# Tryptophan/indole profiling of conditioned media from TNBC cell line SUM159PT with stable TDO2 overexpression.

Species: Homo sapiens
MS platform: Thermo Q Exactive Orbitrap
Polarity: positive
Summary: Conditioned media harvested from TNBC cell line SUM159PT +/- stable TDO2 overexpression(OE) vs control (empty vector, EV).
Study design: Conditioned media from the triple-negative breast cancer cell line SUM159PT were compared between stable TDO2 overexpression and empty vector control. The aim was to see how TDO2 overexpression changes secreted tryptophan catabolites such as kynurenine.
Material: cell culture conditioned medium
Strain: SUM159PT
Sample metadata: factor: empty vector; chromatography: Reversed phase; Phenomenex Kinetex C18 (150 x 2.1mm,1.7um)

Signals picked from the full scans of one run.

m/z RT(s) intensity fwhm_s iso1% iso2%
185.115 222 1.1e4 13 - -
223.884 222 7.6e3 5 - -
65.019 222 6.6e3 4 - -
334.837 222 4.4e3 3 - -
340.357 222 3.9e3 4 - -
130.095 222 3.6e3 5 - -
266.849 222 3.2e3 3 - -
855.497 222 2.9e3 9 - -
210.888 222 2.9e3 3 - -
283.839 222 2.9e3 5 - -
89.068 222 1.3e5 8 4 -
218.920 222 4.8e4 2 - -
106.046 222 3.6e4 6 - -
206.894 222 2.3e4 4 - -
135.003 222 1.7e4 4 - -
233.913 222 1.3e4 3 - -
274.881 222 1.2e4 3 - -
150.932 222 9.0e3 4 - -
342.868 222 8.5e3 3 - -
410.856 222 7.8e3 2 - -
206.952 222 6.5e3 4 - -
344.866 222 6.2e3 3 - -
276.878 222 6.0e3 4 - -
189.962 222 5.8e3 4 - -
106.039 222 5.7e3 4 - -
824.538 222 4.7e3 3 - -
481.284 222 4.6e3 3 - -
222.868 222 4.6e3 5 - -
281.842 222 4.4e3 4 - -
291.871 222 4.0e3 3 - -
332.839 222 3.9e3 2 - -
258.889 222 3.9e3 3 - -
755.539 222 3.8e3 6 - -
264.852 222 3.5e3 3 - -
504.359 222 3.4e3 2 - -
220.865 222 3.2e3 4 - -
359.859 222 2.9e3 3 - -
90.977 223 4.7e5 3 - -
226.951 223 4.5e5 2 - -
158.964 223 3.0e5 2 - -
80.948 223 2.6e5 4 - -
216.923 223 1.6e5 2 - -
132.003 223 1.4e5 2 3 -
107.967 223 1.0e5 4 - -
242.925 223 8.7e4 2 - -
243.941 223 6.9e4 2 - -
352.897 223 3.0e4 2 - -
247.166 223 2.5e4 2 11 -
420.884 223 2.3e4 2 - -
103.955 223 2.2e4 2 - -
379.916 223 1.5e4 2 - -
88.112 223 1.5e4 3 - -
147.984 223 1.3e4 2 - -
184.889 223 1.2e4 2 - -
234.893 223 1.2e4 2 - -
301.900 223 1.1e4 2 - -
270.977 223 1.0e4 2 - -
368.871 223 9.2e3 2 - -
488.872 223 8.5e3 2 - -
369.887 223 8.5e3 2 - -
87.055 223 8.1e3 7 - -
354.894 223 8.0e3 2 - -
422.881 223 7.1e3 2 - -
194.117 223 6.6e3 2 - -
436.859 223 6.0e3 2 - -
233.149 223 5.1e3 2 - -
850.553 223 4.8e3 4 61 -
876.569 223 4.2e3 2 - -
876.475 223 3.8e3 4 - -
412.853 223 3.5e3 3 - -
141.102 223 3.5e3 6 - -
111.092 223 2.8e3 6 - -
250.903 223 2.7e3 2 - -
145.170 223 5.4e5 1 - -
100.112 223 2.6e5 1 - -
74.096 223 2.4e5 2 5 -
117.138 223 1.3e5 1 - -
173.201 223 8.5e4 2 - -
93.602 223 6.3e4 2 - -
175.954 223 3.8e4 2 - -
174.938 223 2.9e4 2 - -
103.131 223 2.9e4 2 - -
171.186 223 2.5e4 1 - -
106.950 223 2.4e4 2 - -
162.907 223 1.3e4 6 - -
249.915 223 1.3e4 1 - -
209.946 224 9.1e4 2 - -
357.876 224 7.1e4 1 - -
298.965 224 5.3e4 1 - -
334.911 224 2.2e5 2 - -
152.047 224 1.0e5 5 - -
355.875 224 6.6e4 2 - -
172.975 224 6.0e4 1 - -
202.996 224 3.9e4 1 - -
331.913 225 3.2e5 4 - -
184.017 225 2.1e5 5 - -
173.067 225 1.1e5 2 - -
317.889 225 8.3e4 1 - -
132.032 225 5.2e5 5 - -
312.942 225 5.2e5 4 - -
120.025 225 4.1e5 6 - -
188.978 225 4.0e5 4 - -
114.558 225 4.0e5 4 - -
69.993 225 3.8e5 3 - -
219.032 225 2.9e5 3 - -
100.956 225 2.8e5 5 - -
125.972 225 2.0e5 5 - -
121.023 225 1.9e5 3 - -
230.005 225 1.8e5 4 - -
112.013 225 1.8e5 2 - -
289.888 225 1.8e5 4 - -
296.965 225 1.7e5 3 - -
761.587 225 1.7e5 3 - -
70.991 225 1.7e5 5 - -
340.905 225 1.5e5 3 - -
162.993 225 1.4e5 3 - -
141.994 225 1.2e5 3 - -
286.891 225 1.2e5 4 - -
94.545 226 5.5e5 2 - -
134.530 226 4.4e5 4 - -
174.999 226 4.2e5 3 - -
112.023 226 3.8e5 2 - -
113.518 226 3.6e5 5 - -
336.909 226 3.5e5 3 - -
154.982 226 3.4e5 7 - -
96.960 226 3.0e5 2 - -
114.519 226 2.4e5 5 - -
115.516 226 1.9e5 3 - -
130.035 226 1.9e5 3 - -
124.543 226 1.4e5 4 - -
220.040 226 1.2e5 2 - -
103.050 226 9.2e4 2 - -
176.492 226 9.2e4 2 - -
302.913 226 8.7e4 2 - -
213.011 226 5.8e5 4 - -
195.020 226 5.6e5 5 - -
171.985 226 5.5e5 4 - -
194.975 226 5.0e5 5 - -
326.919 226 4.9e5 5 - -
103.507 226 4.4e5 4 - -
92.503 226 4.2e5 3 - -
327.918 226 4.1e5 4 - -
204.020 226 3.9e5 3 - -
444.719 226 3.6e5 2 - -
734.568 226 3.5e5 3 30 -
102.532 226 3.3e5 5 - -
215.008 226 3.2e5 3 - -
129.959 226 3.2e5 4 - -
332.910 226 3.0e5 4 - -
415.762 226 3.0e5 3 34 -
176.952 226 2.9e5 8 - -
786.600 226 2.7e5 3 - -
112.014 226 2.5e5 4 - -
227.009 226 2.4e5 5 - -
175.980 226 2.3e5 3 - -
178.026 226 2.3e5 4 - -
271.916 226 2.3e5 4 - -
181.993 226 2.2e5 4 - -
285.893 226 2.1e5 3 - -
154.486 226 2.1e5 2 - -
125.038 226 2.0e5 19 - -
189.489 226 2.0e5 5 - -
202.509 226 2.0e5 8 - -
338.906 226 2.0e5 4 - -
234.459 226 1.9e5 5 - -
219.976 226 1.9e5 5 - -
206.014 226 1.8e5 2 - -
138.541 226 1.8e5 3 - -
832.511 226 1.8e5 3 74 -
164.991 226 1.7e5 4 - -
322.883 226 1.5e5 4 - -
145.954 226 1.5e5 3 - -
92.004 226 1.5e5 2 - -
229.011 226 1.5e5 4 - -
129.524 226 1.4e5 5 - -
170.981 226 1.2e5 3 - -
168.994 226 1.1e5 2 - -
166.064 226 1.0e5 6 - -
445.221 226 8.8e4 2 - -
321.885 226 8.1e4 2 - -
455.719 226 4.1e5 3 57 -
73.532 226 3.6e5 5 - -
173.982 226 3.4e5 4 - -
167.986 226 3.2e5 4 - -
72.937 226 2.8e5 1 - -
242.022 226 2.7e5 3 - -
150.988 226 2.3e5 5 - -
217.007 226 2.2e5 3 - -
82.022 226 1.7e5 5 - -
147.993 226 1.5e5 4 - -
223.014 226 1.5e5 6 - -
167.982 226 1.5e5 7 - -
326.880 226 1.1e5 3 - -
171.005 226 9.8e4 2 - -
271.894 226 7.1e4 3 - -
443.719 226 4.6e5 4 61 -
137.037 226 3.0e5 4 - -
118.028 226 2.9e5 4 - -
140.962 226 1.7e5 5 - -
124.041 226 1.7e5 6 - -
187.007 226 1.6e5 6 - -
143.011 226 1.3e5 2 - -
732.553 226 1.1e5 2 - -
164.987 226 9.0e4 2 - -
157.006 227 5.5e5 4 - -
182.022 227 5.5e5 4 - -
420.763 227 5.5e5 4 58 -
100.011 227 5.1e5 4 - -
760.584 227 4.7e5 3 - -
94.502 227 4.6e5 3 - -
175.492 227 4.6e5 4 - -
142.984 227 4.5e5 5 - -
94.547 227 4.4e5 3 - -
129.536 227 4.3e5 5 - -
161.494 227 4.2e5 4 - -
133.993 227 4.2e5 5 - -
104.507 227 4.2e5 3 - -
119.523 227 3.8e5 4 - -
135.992 227 3.8e5 5 - -
95.502 227 3.7e5 2 - -
91.008 227 3.6e5 4 - -
211.987 227 3.5e5 5 - -
320.884 227 3.4e5 5 - -
145.980 227 3.2e5 6 - -
142.991 227 3.1e5 4 - -
124.087 227 2.8e5 4 - -
169.006 227 2.6e5 5 - -
313.928 227 2.5e5 5 - -
69.495 227 2.4e5 3 - -
127.967 227 2.4e5 5 - -
399.763 227 2.4e5 3 45 -
134.032 227 2.4e5 3 - -
224.988 227 2.3e5 9 - -
164.981 227 2.3e5 4 - -
201.991 227 2.2e5 3 - -
159.969 227 2.2e5 4 - -
393.740 227 2.0e5 3 - -
89.003 227 1.9e5 3 - -
95.060 227 1.8e5 3 - -
166.486 227 1.8e5 3 - -
221.994 227 1.8e5 4 - -
247.943 227 1.8e5 3 - -
126.955 227 1.8e5 3 - -
179.506 227 1.7e5 3 - -
103.032 227 1.7e5 6 - -
96.515 227 1.6e5 5 - -
133.927 227 1.5e5 4 - -
197.001 227 1.5e5 3 - -
152.489 227 1.5e5 3 - -
308.857 227 1.4e5 4 - -
275.938 227 1.3e5 3 - -
193.999 227 1.2e5 4 - -
187.984 227 1.1e5 5 - -
703.574 227 1.0e5 3 - -
167.991 227 9.9e4 7 - -
184.485 227 8.8e4 3 - -
112.967 227 5.9e5 5 - -
193.504 227 5.9e5 3 - -
168.998 227 5.8e5 5 - -
125.529 227 5.2e5 6 - -
90.005 227 4.6e5 4 - -
237.019 227 4.5e5 5 - -
174.957 227 4.4e5 14 - -
117.024 227 2.6e5 3 - -
131.024 227 2.5e5 5 - -
191.014 227 2.3e5 4 - -
154.967 227 1.9e5 5 - -
123.046 227 1.6e5 7 - -
246.861 227 1.6e5 4 - -
192.061 227 1.5e5 6 - -
92.006 227 1.4e5 4 - -
277.860 227 1.3e5 2 - -
316.891 227 1.2e5 3 - -
115.527 227 1.2e5 6 - -
195.024 227 1.1e5 5 - -
89.002 227 1.9e5 4 - -
171.959 227 1.5e5 8 - -
156.994 228 2.6e5 4 - -
87.509 228 1.5e5 6 - -
856.511 228 1.4e5 7 - -
108.525 228 1.4e5 5 - -
225.029 228 1.3e5 8 - -
127.972 228 1.3e5 4 - -
188.511 228 1.2e5 5 - -
113.020 228 1.0e5 4 - -
100.112 228 1.0e5 3 - -
199.020 228 8.6e4 5 - -
299.912 228 1.5e5 4 - -
310.855 228 6.3e4 3 - -
199.015 228 5.2e5 5 - -
99.010 228 3.7e5 3 - -
171.993 228 3.6e5 3 - -
131.929 228 2.9e5 15 - -
173.956 228 1.5e5 5 - -
212.012 228 1.4e5 2 - -
181.978 228 1.4e5 3 - -
184.003 228 1.3e5 5 - -
166.980 228 1.2e5 6 - -
326.937 228 1.1e5 8 - -
143.011 228 1.1e5 15 - -
114.961 228 8.5e4 5 - -
99.012 229 5.1e5 7 - -
101.071 229 5.0e5 12 - -
243.002 229 4.9e5 4 - -
117.959 229 4.7e5 18 - -
192.022 229 4.6e5 5 - -
114.964 229 4.4e5 6 - -
217.979 229 4.4e5 10 - -
72.937 229 4.2e5 3 - -
170.961 229 3.9e5 7 - -
162.984 229 3.7e5 5 - -
166.004 229 2.4e5 5 - -
140.021 229 2.3e5 4 - -
354.931 229 2.1e5 5 - -
196.993 229 2.0e5 5 - -
125.964 229 2.0e5 10 - -
234.956 229 2.0e5 4 - -
106.050 229 2.0e5 6 - -
244.997 229 1.8e5 3 - -
132.056 229 1.6e5 7 - -
108.523 229 1.6e5 7 - -
159.986 229 1.6e5 5 - -
138.988 229 1.5e5 4 - -
112.955 229 1.5e5 5 - -
341.923 229 1.5e5 5 - -
131.032 229 1.2e5 4 - -
206.013 229 1.0e5 3 - -
151.996 229 9.9e4 3 - -
235.972 229 9.2e4 9 - -
184.989 229 8.6e4 3 - -
203.971 229 3.2e5 6 - -
81.045 229 2.5e5 16 - -
131.021 229 2.1e5 8 - -
190.967 229 7.4e4 6 - -
183.985 230 2.9e5 4 - -
116.962 230 7.0e4 7 - -
109.025 230 1.0e5 3 - -
141.951 230 7.0e4 7 - -
249.434 230 7.7e4 3 - -
193.977 230 5.7e4 7 - -
110.009 231 1.7e5 4 - -
115.522 231 1.4e5 3 - -
207.501 231 1.1e5 1 - -
110.003 231 8.8e4 2 - -
210.016 231 8.2e4 3 - -
270.886 231 7.1e4 4 - -
142.967 231 6.0e4 8 - -
241.883 231 4.8e5 6 - -
133.033 231 3.8e5 3 - -
112.023 231 1.6e5 2 - -
159.983 231 1.1e5 5 - -
179.506 231 9.3e4 4 - -
133.097 231 6.5e4 13 - -
102.509 231 3.1e5 5 - -
193.989 231 2.0e5 6 - -
212.985 231 1.5e5 13 - -
354.840 231 1.4e5 5 - -
89.011 231 1.1e5 5 - -
138.480 231 1.1e5 13 - -
102.037 231 1.0e5 5 - -
124.543 231 1.0e5 3 - -
256.915 231 7.3e4 5 - -
171.005 231 7.2e4 7 - -
142.959 231 7.0e4 5 - -
272.881 231 6.8e4 7 - -
157.994 232 2.9e5 11 - -
325.937 232 2.1e5 6 - -
286.905 232 1.9e5 6 - -
165.994 232 1.5e5 5 - -
303.883 232 1.3e5 5 - -
295.941 232 1.3e5 5 - -
281.913 232 1.2e5 5 - -
249.913 232 1.1e5 5 - -
315.884 232 9.2e4 5 - -
89.002 232 8.1e4 3 - -
103.955 232 8.1e4 13 - -
194.985 232 7.2e4 7 - -
187.984 232 4.8e4 3 - -
254.915 232 2.8e5 5 - -
285.909 232 1.1e5 5 - -
151.996 232 1.1e5 5 - -
166.983 232 8.5e4 4 - -
327.932 232 8.3e4 4 - -
155.002 232 7.8e4 5 - -
250.960 232 7.3e4 5 - -
165.067 232 6.8e4 2 - -
257.927 232 6.1e4 12 - -
72.937 232 2.3e5 2 - -
323.936 232 7.9e4 5 - -
112.023 233 1.0e5 2 - -
82.014 233 9.8e4 19 - -
266.937 233 2.5e5 9 - -
92.006 233 7.2e4 2 - -
119.957 233 6.4e4 16 - -
169.088 233 5.5e4 2 - -
242.883 233 5.3e4 5 - -
158.993 233 4.6e4 2 - -
111.016 233 1.9e5 3 - -
113.518 233 1.5e5 4 - -
111.025 233 6.9e4 5 - -
